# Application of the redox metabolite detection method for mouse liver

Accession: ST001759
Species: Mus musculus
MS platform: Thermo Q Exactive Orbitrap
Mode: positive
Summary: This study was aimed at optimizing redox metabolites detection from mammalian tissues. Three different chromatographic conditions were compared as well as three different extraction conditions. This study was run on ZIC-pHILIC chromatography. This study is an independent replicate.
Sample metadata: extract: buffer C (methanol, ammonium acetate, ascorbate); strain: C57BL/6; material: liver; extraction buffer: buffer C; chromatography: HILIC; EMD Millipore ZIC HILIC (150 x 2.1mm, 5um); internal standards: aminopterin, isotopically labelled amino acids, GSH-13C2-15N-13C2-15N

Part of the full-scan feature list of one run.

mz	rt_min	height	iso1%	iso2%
170.118	12.23	2.3e4	-	-
195.138	12.23	2.2e4	-	-
464.082	12.26	1.3e5	-	-
206.152	12.26	3.9e4	-	-
143.082	12.26	3.7e4	-	-
332.999	12.26	3.6e4	-	-
200.165	12.26	3.2e4	-	-
153.128	12.26	2.9e4	-	-
158.118	12.26	2.9e4	-	-
650.048	12.26	2.9e4	-	-
350.326	12.26	2.9e4	-	-
155.118	12.26	2.8e4	-	-
130.933	12.26	2.8e4	-	-
486.064	12.30	3.5e4	-	-
116.107	12.30	3.4e4	-	-
164.103	12.30	3.3e4	-	-
128.071	12.30	3.0e4	-	-
164.921	12.30	2.7e4	-	-
147.113	12.30	2.7e4	-	-
278.269	12.30	2.5e4	-	-
169.086	12.30	2.4e4	-	-
164.930	12.34	1.5e5	-	-
236.113	12.34	3.0e4	-	-
125.107	12.34	2.9e4	-	-
244.191	12.34	2.5e4	-	-
179.064	12.34	2.5e4	-	-
417.040	12.34	2.4e4	-	-
223.097	12.37	2.3e4	-	-
142.948	12.41	1.8e5	-	-
139.018	12.41	1.6e5	-	-
220.925	12.41	4.4e4	-	-
131.163	12.41	4.0e4	-	-
238.898	12.41	3.9e4	-	-
627.200	12.41	3.9e4	-	-
262.907	12.41	3.1e4	-	-
314.147	12.41	3.1e4	-	-
476.394	12.41	2.9e4	-	-
570.457	12.41	2.7e4	-	-
460.269	12.41	2.3e4	-	-
557.246	12.41	2.3e4	-	-
202.069	12.45	4.9e4	-	-
438.379	12.45	3.8e4	-	-
251.047	12.45	2.4e4	-	-
299.191	12.48	1.0e5	-	-
218.984	12.48	6.3e4	-	-
122.060	12.48	3.8e4	-	-
137.046	12.48	2.9e4	-	-
125.096	12.48	2.9e4	-	-
166.098	12.48	2.5e4	-	-
109.101	12.48	2.4e4	-	-
465.376	12.48	2.4e4	-	-
709.934	12.52	6.9e4	-	-
198.906	12.52	3.4e4	-	-
206.067	12.52	3.2e4	-	-
280.105	12.52	2.8e4	-	-
464.144	12.52	2.6e4	-	-
316.188	12.52	2.4e4	-	-
172.097	12.52	2.4e4	-	-
217.950	12.56	7.2e4	-	-
226.159	12.56	3.7e4	-	-
189.149	12.56	2.8e4	-	-
220.178	12.56	2.4e4	-	-
186.149	12.59	3.3e4	-	-
322.295	12.59	2.9e4	-	-
244.191	12.59	2.4e4	-	-
169.086	12.59	2.3e4	-	-
116.071	12.63	2.1e5	-	-
306.075	12.63	1.9e5	-	-
350.039	12.63	4.0e4	-	-
208.191	12.63	3.9e4	-	-
242.914	12.63	2.7e4	-	-
240.142	12.63	2.6e4	-	-
177.112	12.63	2.4e4	-	-
444.332	12.63	2.2e4	-	-
328.057	12.67	7.7e4	-	-
169.134	12.67	3.3e4	-	-
220.182	12.67	3.0e4	-	-
90.055	12.67	2.3e4	-	-
164.128	12.70	1.2e5	-	-
186.912	12.70	4.9e4	-	-
236.897	12.70	3.7e4	-	-
236.113	12.70	3.6e4	-	-
226.098	12.70	2.4e4	-	-
710.078	12.74	7.1e4	-	-
121.040	12.74	3.8e4	-	-
250.188	12.74	3.7e4	-	-
182.191	12.74	3.6e4	-	-
374.903	12.74	3.5e4	-	-
368.425	12.74	3.4e4	-	-
183.102	12.74	3.2e4	-	-
179.064	12.74	3.0e4	-	-
340.267	12.74	2.8e4	-	-
409.183	12.74	2.8e4	-	-
211.169	12.74	2.7e4	-	-
191.128	12.74	2.6e4	-	-
166.108	12.74	2.6e4	-	-
225.196	12.74	2.3e4	-	-
403.305	12.77	3.6e4	-	-
157.122	12.77	3.3e4	-	-
156.991	12.77	3.0e4	-	-
127.075	12.77	2.8e4	-	-
350.326	12.77	2.6e4	-	-
125.038	12.77	2.6e4	-	-
217.107	12.77	2.4e4	-	-
139.018	12.81	1.8e5	-	-
234.185	12.81	5.4e4	-	-
232.170	12.81	3.2e4	-	-
132.077	12.81	3.0e4	-	-
123.117	12.81	2.9e4	-	-
197.017	12.81	2.3e4	-	-
319.150	12.85	4.6e4	-	-
758.219	12.85	3.8e4	-	-
204.088	12.85	3.5e4	-	-
241.155	12.85	3.3e4	-	-
154.086	12.85	2.7e4	-	-
195.059	12.85	2.6e4	-	-
247.227	12.85	2.5e4	-	-
137.046	12.85	2.4e4	-	-
256.263	12.85	2.4e4	-	-
177.061	12.88	1.1e5	-	-
140.108	12.88	1.0e5	-	-
122.085	12.88	5.9e4	-	-
252.063	12.88	4.6e4	-	-
203.184	12.88	3.7e4	-	-
421.322	12.88	3.6e4	-	-
327.078	12.88	3.2e4	-	-
125.107	12.88	3.0e4	-	-
225.196	12.88	2.5e4	-	-
155.079	12.92	7.9e4	-	-
217.054	12.92	6.3e4	-	-
70.065	12.92	6.3e4	-	-
124.039	12.92	3.6e4	-	-
332.005	12.92	3.2e4	-	-
268.104	12.92	3.0e4	-	-
253.097	12.92	3.0e4	-	-
211.037	12.92	3.0e4	-	-
138.092	12.92	2.5e4	-	-
435.300	12.92	2.4e4	-	-
294.227	12.96	4.3e4	-	-
233.175	12.96	3.7e4	-	-
179.064	12.96	2.9e4	-	-
550.217	12.96	2.6e4	-	-
317.000	12.96	2.5e4	-	-
181.123	12.96	2.3e4	-	-
132.077	12.99	3.8e4	-	-
130.933	12.99	3.4e4	-	-
399.144	12.99	2.8e4	-	-
265.180	12.99	2.8e4	-	-
148.025	12.99	2.8e4	-	-
74.060	12.99	2.7e4	-	-
280.105	12.99	2.5e4	-	-
127.112	12.99	2.3e4	-	-
200.165	13.03	2.8e4	-	-
184.181	13.03	2.6e4	-	-
226.098	13.03	2.6e4	-	-
189.149	13.03	2.4e4	-	-
197.154	13.03	2.3e4	-	-
143.107	13.07	4.1e4	-	-
122.006	13.07	4.0e4	-	-
139.076	13.07	3.1e4	-	-
685.203	13.07	2.3e4	-	-
203.007	13.10	3.2e4	-	-
250.188	13.10	2.7e4	-	-
409.183	13.10	2.7e4	-	-
251.047	13.10	2.7e4	-	-
287.222	13.14	3.3e4	-	-
197.017	13.14	3.3e4	-	-
148.061	13.14	2.9e4	-	-
117.139	13.14	2.9e4	-	-
178.123	13.14	2.7e4	-	-
327.253	13.14	2.3e4	-	-
308.886	13.18	2.9e4	-	-
256.263	13.18	2.9e4	-	-
252.159	13.18	2.8e4	-	-
350.326	13.18	2.7e4	-	-
128.071	13.18	2.5e4	-	-
72.081	13.18	2.4e4	-	-
180.045	13.21	3.7e4	-	-
369.250	13.21	3.6e4	-	-
340.267	13.21	2.7e4	-	-
198.906	13.21	2.5e4	-	-
448.290	13.21	2.4e4	-	-
173.165	13.21	2.3e4	-	-
242.914	13.25	3.5e4	-	-
183.102	13.25	3.0e4	-	-
86.060	13.25	2.9e4	-	-
186.185	13.25	2.7e4	-	-
226.904	13.29	2.7e4	-	-
187.133	13.29	2.5e4	-	-
232.170	13.29	2.5e4	-	-
190.050	13.32	3.3e4	-	-
125.096	13.32	2.8e4	-	-
170.118	13.32	2.2e4	-	-
357.249	13.36	1.2e5	-	-
144.102	13.36	9.6e4	-	-
360.362	13.36	3.3e4	-	-
184.181	13.36	2.3e4	-	-
189.135	13.39	1.1e5	-	-
137.984	13.39	5.0e4	-	-
147.077	13.39	4.1e4	-	-
182.191	13.39	3.3e4	-	-
684.202	13.39	3.3e4	-	-
297.960	13.39	3.2e4	-	-
204.088	13.39	3.1e4	-	-
438.379	13.39	2.8e4	-	-
220.182	13.39	2.7e4	-	-
169.086	13.39	2.7e4	-	-
252.159	13.39	2.6e4	-	-
173.165	13.39	2.5e4	-	-
178.123	13.39	2.4e4	-	-
90.091	13.43	3.5e4	-	-
179.064	13.43	3.3e4	-	-
123.117	13.43	3.3e4	-	-
611.184	13.43	3.2e4	-	-
197.009	13.43	2.7e4	-	-
374.063	13.43	2.4e4	-	-
428.037	13.43	2.3e4	-	-
132.077	13.47	4.0e4	-	-
179.128	13.47	3.7e4	-	-
202.069	13.47	3.3e4	-	-
153.128	13.47	3.0e4	-	-
256.263	13.47	2.9e4	-	-
186.149	13.47	2.9e4	-	-
226.937	13.47	2.7e4	-	-
123.081	13.47	2.7e4	-	-
178.036	13.47	2.5e4	-	-
251.070	13.47	2.5e4	-	-
162.132	13.50	5.0e4	-	-
127.075	13.50	3.0e4	-	-
124.040	13.50	2.9e4	-	-
322.295	13.50	2.7e4	-	-
74.060	13.50	2.6e4	-	-
526.431	13.50	2.5e4	-	-
372.066	13.50	2.3e4	-	-
489.398	13.54	3.5e4	-	-
107.070	13.54	3.1e4	-	-
268.104	13.54	2.7e4	-	-
209.154	13.58	3.3e4	-	-
156.991	13.58	3.3e4	-	-
327.078	13.58	2.4e4	-	-
415.042	13.61	3.5e4	-	-
184.181	13.61	2.5e4	-	-
113.060	13.65	4.4e4	-	-
550.217	13.65	2.6e4	-	-
120.045	13.65	2.5e4	-	-
374.063	13.65	2.4e4	-	-
191.128	13.65	2.3e4	-	-
164.067	13.69	1.0e5	-	-
325.160	13.69	5.6e4	-	-
180.045	13.69	3.6e4	-	-
232.170	13.69	2.9e4	-	-
123.117	13.69	2.8e4	-	-
154.086	13.69	2.6e4	-	-
123.081	13.69	2.3e4	-	-
139.018	13.72	1.8e5	-	-
162.929	13.72	1.1e5	-	-
233.175	13.72	3.0e4	-	-
158.118	13.72	2.3e4	-	-
280.105	13.76	2.9e4	-	-
203.150	13.76	2.7e4	-	-
428.036	13.76	2.6e4	-	-
127.075	13.76	2.6e4	-	-
177.102	13.80	4.3e4	-	-
202.069	13.80	3.3e4	-	-
226.936	13.80	3.1e4	-	-
220.178	13.80	2.5e4	-	-
157.170	13.83	5.1e4	-	-
371.315	13.83	4.0e4	-	-
203.053	13.83	3.7e4	-	-
488.358	13.83	2.8e4	-	-
198.113	13.83	2.3e4	-	-
190.050	13.91	3.2e4	-	-
160.076	13.94	1.8e5	-	-
428.036	13.94	3.6e4	-	-
147.077	13.94	3.5e4	-	-
252.123	13.94	3.0e4	-	-
115.112	13.94	2.4e4	-	-
220.133	13.94	2.3e4	-	-
714.726	14.02	1.1e5	-	-
392.287	14.02	3.8e4	-	-
332.005	14.02	3.2e4	-	-
186.149	14.02	3.1e4	-	-
550.218	14.02	3.0e4	-	-
225.196	14.02	2.9e4	-	-
133.097	14.02	2.8e4	-	-
211.169	14.02	2.5e4	-	-
178.123	14.02	2.5e4	-	-
202.069	14.02	2.3e4	-	-
363.046	14.07	3.8e4	-	-
779.790	14.07	3.4e4	-	-
327.078	14.07	2.8e4	-	-
613.158	14.07	2.4e4	-	-
169.095	14.09	2.1e5	-	-
129.102	14.09	1.1e5	-	-
714.642	14.09	7.9e4	-	-
266.079	14.09	7.4e4	-	-
209.075	14.09	6.8e4	-	-
265.045	14.09	4.3e4	-	-
104.107	14.09	4.2e4	-	-
83.060	14.09	3.6e4	-	-
147.107	14.09	2.9e4	-	-
385.028	14.09	2.9e4	-	-
793.594	14.12	1.1e5	-	-
267.113	14.12	8.1e4	-	-
226.086	14.12	7.3e4	-	-
768.967	14.12	6.2e4	-	-
933.232	14.12	4.9e4	-	-
331.016	14.12	4.4e4	-	-
358.200	14.12	4.3e4	-	-
403.305	14.12	3.0e4	-	-
359.164	14.12	2.8e4	-	-
280.105	14.12	2.6e4	-	-
557.246	14.12	2.3e4	-	-
705.222	14.14	6.5e4	-	-
793.343	14.14	6.1e4	-	-
881.661	14.14	5.4e4	-	-
769.242	14.14	4.5e4	-	-
204.087	14.14	2.5e4	-	-
84.081	14.17	9.4e4	-	-
933.581	14.17	7.5e4	-	-
933.283	14.17	6.7e4	-	-
714.976	14.17	5.8e4	-	-
769.149	14.17	5.5e4	-	-
297.041	14.17	5.4e4	-	-
137.104	14.17	4.6e4	-	-
191.103	14.17	4.3e4	-	-
249.067	14.17	4.1e4	-	-
148.110	14.17	3.9e4	-	-
291.024	14.17	3.4e4	-	-
187.133	14.17	2.8e4	-	-
155.127	14.19	1.1e5	-	-
933.346	14.19	1.0e5	-	-
721.541	14.19	8.6e4	-	-
769.332	14.19	7.5e4	-	-
225.052	14.19	6.9e4	-	-
933.700	14.19	6.5e4	-	-
241.155	14.19	2.6e4	-	-
192.080	14.19	2.6e4	-	-
144.102	14.19	2.6e4	-	-
488.358	14.19	2.5e4	-	-
438.379	14.19	2.4e4	-	-
231.069	14.22	1.1e5	-	-
933.521	14.22	6.7e4	-	-
793.745	14.22	5.2e4	-	-
247.178	14.22	3.4e4	-	-
116.053	14.22	2.6e4	-	-
158.118	14.22	2.3e4	-	-
755.804	14.24	9.1e4	-	-
755.709	14.24	6.9e4	-	-
415.042	14.24	3.8e4	-	-
268.104	14.24	3.1e4	-	-
244.097	14.24	2.8e4	-	-
178.131	14.24	2.7e4	-	-
793.645	14.27	7.4e4	-	-
705.138	14.27	7.3e4	-	-
835.151	14.27	5.5e4	-	-
755.899	14.27	5.0e4	-	-
721.405	14.27	4.6e4	-	-
705.472	14.27	3.5e4	-	-
353.121	14.27	3.1e4	-	-
117.139	14.27	3.1e4	-	-
117.102	14.27	2.7e4	-	-
122.060	14.27	2.4e4	-	-
253.180	14.27	2.3e4	-	-
881.435	14.29	8.7e4	-	-
793.394	14.29	5.9e4	-	-
211.169	14.29	2.3e4	-	-
835.308	14.32	7.2e4	-	-
835.415	14.32	6.3e4	-	-
835.257	14.32	5.9e4	-	-
793.795	14.32	5.8e4	-	-
793.444	14.32	4.9e4	-	-
268.163	14.32	3.4e4	-	-
464.144	14.32	3.0e4	-	-
226.097	14.32	3.0e4	-	-
251.047	14.32	2.8e4	-	-
127.112	14.32	2.3e4	-	-
755.659	14.34	6.9e4	-	-
705.055	14.34	6.4e4	-	-
933.168	14.34	6.1e4	-	-
280.162	14.34	3.0e4	-	-
183.102	14.34	2.9e4	-	-
239.128	14.34	2.6e4	-	-
835.101	14.37	5.5e4	-	-
835.207	14.37	4.9e4	-	-
704.972	14.37	4.0e4	-	-
793.496	14.39	6.7e4	-	-
489.397	14.39	2.6e4	-	-
220.925	14.42	2.7e4	-	-
550.217	14.44	2.6e4	-	-
933.462	14.47	1.3e5	-	-
705.389	14.49	4.5e4	-	-
933.640	14.49	3.7e4	-	-
157.086	14.49	2.3e4	-	-
138.074	14.52	5.4e4	-	-
835.259	14.52	4.6e4	-	-
244.933	14.52	2.4e4	-	-
357.283	14.52	2.3e4	-	-
793.744	14.54	5.4e4	-	-
217.950	14.54	4.1e4	-	-
